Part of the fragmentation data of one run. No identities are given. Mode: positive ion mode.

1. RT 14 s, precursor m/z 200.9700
- + ≤ 4 %: 129.1021	102.9700	116.9880	84.0808	72.0809	144.9830	130.0859	135.9996	143.0316	182.9620	163.9949
- ++ 4–15 %: 84.9597	172.9777	153.0094	191.9901
- +++ 15–50 %: 200.9726	134.9988	162.9938
- ++++ > 50 %: 190.9885

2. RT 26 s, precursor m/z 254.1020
- ++ 4–15 %: 236.0924	197.0549	194.1285	109.0764	126.0552	125.0601	148.0760	140.0824	208.0977	178.0725	110.0714
- +++ 15–50 %: 195.0648	87.0440	168.0654	195.1129	84.0808	153.0663	70.0655
- ++++ > 50 %: 254.1002	153.0550	60.0812	149.0597

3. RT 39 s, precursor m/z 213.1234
- + ≤ 4 %: 140.9988	63.0721	69.8860	62.0186
- ++ 4–15 %: 123.0439	141.0549	195.1125	156.0771	167.1293	196.0955	110.0715	168.0646	167.0343	88.0759	153.0551
- +++ 15–50 %: 72.0810	84.0810	177.1021	116.0704
- ++++ > 50 %: 70.0654	86.0965	213.1216

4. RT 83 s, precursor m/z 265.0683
- ++ 4–15 %: 84.0808	70.0652	245.1348	103.8727	50.0221
- ++++ > 50 %: 265.0679

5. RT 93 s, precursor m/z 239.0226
- + ≤ 4 %: 54.0482
- ++ 4–15 %: 203.0012	84.9236
- +++ 15–50 %: 221.0119
- ++++ > 50 %: 239.0227

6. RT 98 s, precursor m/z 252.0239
- + ≤ 4 %: 54.9233	54.8908
- ++ 4–15 %: 197.9445	156.1263
- +++ 15–50 %: 233.0919	207.0761
- ++++ > 50 %: 252.0242

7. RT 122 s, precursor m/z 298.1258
- ++ 4–15 %: 84.0808	70.0655	86.0964	68.9668	226.0878	131.0360	103.9068	97.0760	83.0540
- ++++ > 50 %: 298.1252

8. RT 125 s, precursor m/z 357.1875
- + ≤ 4 %: 64.0163
- ++ 4–15 %: 84.0810	311.1970	70.0655	86.0965	137.0590	328.7040	150.1793
- ++++ > 50 %: 357.1873

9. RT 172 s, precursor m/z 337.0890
- + ≤ 4 %: 187.0023	269.1387
- ++ 4–15 %: 290.1857	189.0520	146.0595
- +++ 15–50 %: 337.0902	84.0809
- ++++ > 50 %: 248.0654

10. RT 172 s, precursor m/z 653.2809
- + ≤ 4 %: 309.1234	478.1966	70.0656	453.2208	91.9135	122.0598	198.1002	240.0745	132.0793
- ++ 4–15 %: 148.0756	140.0706	338.1249	287.1384	339.1344	297.1228
- +++ 15–50 %: 337.1191	312.1447	313.1540	166.0855
- ++++ > 50 %: 311.1386	452.2180	164.0706

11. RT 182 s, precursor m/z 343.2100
- ++ 4–15 %: 86.0962	84.0809	151.0390	120.0809	83.1025	312.1179	85.0287
- ++++ > 50 %: 343.2094

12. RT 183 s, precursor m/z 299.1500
- +++ 15–50 %: 80.9097	53.9042
- ++++ > 50 %: 86.0964	84.0810	173.1288	70.0655	133.1016

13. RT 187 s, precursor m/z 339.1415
- ++ 4–15 %: 84.0809	70.0653	113.1036	72.0073	52.0266	54.9283
- +++ 15–50 %: 146.0270	137.0596
- ++++ > 50 %: 339.1401

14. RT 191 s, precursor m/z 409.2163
- ++ 4–15 %: 86.0965	70.0655	199.0907	72.0809	232.0970	84.0811	403.0191	311.1378	133.0283	91.9817	66.0093
- ++++ > 50 %: 409.2144

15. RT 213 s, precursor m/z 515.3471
- ++ 4–15 %: 104.1071	470.3239	84.0811	446.7695	454.0790	183.9834	126.9197
- ++++ > 50 %: 515.3469

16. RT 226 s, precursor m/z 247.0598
- + ≤ 4 %: 201.1637	91.0539	145.1012	70.0656	133.1015	217.8554	187.1487	229.1596	182.0458	95.0856
- ++ 4–15 %: 105.0696	124.0866	172.1695	203.0704	177.0546
- ++++ > 50 %: 247.0598

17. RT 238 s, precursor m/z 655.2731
- + ≤ 4 %: 502.1939	255.2455	540.0003	250.1552	626.4648
- ++ 4–15 %: 319.1049	311.1367	317.1261	393.1422	483.1765	362.1235	623.2513
- ++++ > 50 %: 361.1158

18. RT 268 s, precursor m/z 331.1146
- + ≤ 4 %: 325.9795	149.0948	328.8112	220.2511	130.0611	95.0858	104.8884	139.8750
- ++ 4–15 %: 274.0538	313.1761	120.1594
- +++ 15–50 %: 228.0479
- ++++ > 50 %: 331.1154

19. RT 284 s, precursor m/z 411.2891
- +++ 15–50 %: 145.1009	85.0284	267.1737	95.0854	159.1167	171.1168	155.0854	161.0960	157.1010	209.1322	183.1163	173.0959	107.0854	81.0700	119.0852	169.1014	227.1438	121.1015	143.0855	109.1011
- ++++ > 50 %: 411.2837	393.2785

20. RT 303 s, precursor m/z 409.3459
- +++ 15–50 %: 123.1169	133.1012	161.1322	107.0854	119.0854	147.1169	175.1483	219.1736	93.0698	203.1790	159.1167	145.1012	114.0915	173.1326
- ++++ > 50 %: 177.1641	409.3495	95.0856	121.1012	189.1637	81.0702	109.1013	135.1168

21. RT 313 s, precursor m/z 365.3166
- ++ 4–15 %: 138.0551	168.1886	150.0791	121.0478	265.8322
- +++ 15–50 %: 348.2908	72.0810
- ++++ > 50 %: 365.3136	85.0287

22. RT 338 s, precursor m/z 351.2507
- ++ 4–15 %: 91.9121	74.9940	61.9689	69.9837
- ++++ > 50 %: 351.2505

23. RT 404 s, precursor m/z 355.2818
- + ≤ 4 %: 135.8691	225.8916
- ++++ > 50 %: 355.2827

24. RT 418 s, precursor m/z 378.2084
- + ≤ 4 %: 338.1858	72.9373	353.1795	90.9478	356.1909	113.9406	238.9196	151.0213	281.2221	81.0697	99.0204	175.9857
- ++ 4–15 %: 333.1509
- +++ 15–50 %: 335.1662
- ++++ > 50 %: 337.1821	355.1931

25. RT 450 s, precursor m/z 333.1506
- + ≤ 4 %: 76.0473	263.1146	168.1914	78.9010
- ++ 4–15 %: 329.1204	72.9373	127.1329	90.9478
- +++ 15–50 %: 331.1356
- ++++ > 50 %: 333.1507

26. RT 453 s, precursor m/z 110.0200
- + ≤ 4 %: 90.9476	88.0044	81.0700	93.0444	69.0450	91.9117	71.9407
- ++ 4–15 %: 72.9374	77.9988
- +++ 15–50 %: 67.0545	96.0094
- ++++ > 50 %: 87.0041

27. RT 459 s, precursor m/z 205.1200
- + ≤ 4 %: 135.0807	188.0707	75.9468
- ++ 4–15 %: 72.9374	154.9901	177.0905	190.0986	90.9479
- +++ 15–50 %: 131.9743	205.1230
- ++++ > 50 %: 113.9637

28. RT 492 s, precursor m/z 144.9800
- + ≤ 4 %: 144.9822
- ++ 4–15 %: 103.9556
- +++ 15–50 %: 62.9295
- ++++ > 50 %: 121.9661

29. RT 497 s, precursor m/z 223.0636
- +++ 15–50 %: 106.9347	58.5701	53.7330	55.2798
- ++++ > 50 %: 223.0634

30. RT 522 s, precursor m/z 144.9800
- + ≤ 4 %: 144.9822
- ++ 4–15 %: 103.9556
- +++ 15–50 %: 62.9295
- ++++ > 50 %: 121.9662

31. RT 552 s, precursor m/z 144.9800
- + ≤ 4 %: 144.9821	122.9700	80.9396
- ++ 4–15 %: 103.9555
- +++ 15–50 %: 62.9294
- ++++ > 50 %: 121.9661

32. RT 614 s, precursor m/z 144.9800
- + ≤ 4 %: 91.9079
- ++ 4–15 %: 120.9648
- +++ 15–50 %: 62.9293	103.9555
- ++++ > 50 %: 121.9662

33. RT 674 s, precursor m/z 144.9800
- + ≤ 4 %: 120.9648	144.9828	93.0565	91.9134	130.8282
- ++ 4–15 %: 103.9555
- +++ 15–50 %: 62.9294
- ++++ > 50 %: 121.9661

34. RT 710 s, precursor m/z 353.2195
- + ≤ 4 %: 231.1426	83.0603	80.9478	199.2334	169.1036	69.0244	64.0238	54.9260
- ++ 4–15 %: 148.0871	90.9766
- +++ 15–50 %: 124.0869
- ++++ > 50 %: 230.1399

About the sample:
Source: Mus musculus
MS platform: Q Exactive
Study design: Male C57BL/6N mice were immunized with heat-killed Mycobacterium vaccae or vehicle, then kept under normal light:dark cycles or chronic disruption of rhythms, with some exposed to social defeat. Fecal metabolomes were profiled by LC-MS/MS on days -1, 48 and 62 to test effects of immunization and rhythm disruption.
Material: feces
Setting: normal light:dark cycle
Strain: C57BL/6N
Treatment: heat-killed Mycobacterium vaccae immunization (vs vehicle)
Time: day 48
Social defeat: SHC
Method: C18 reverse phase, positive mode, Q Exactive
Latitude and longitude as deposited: 40.10 N, 107.25 W
Title: ONR Primary - Stool
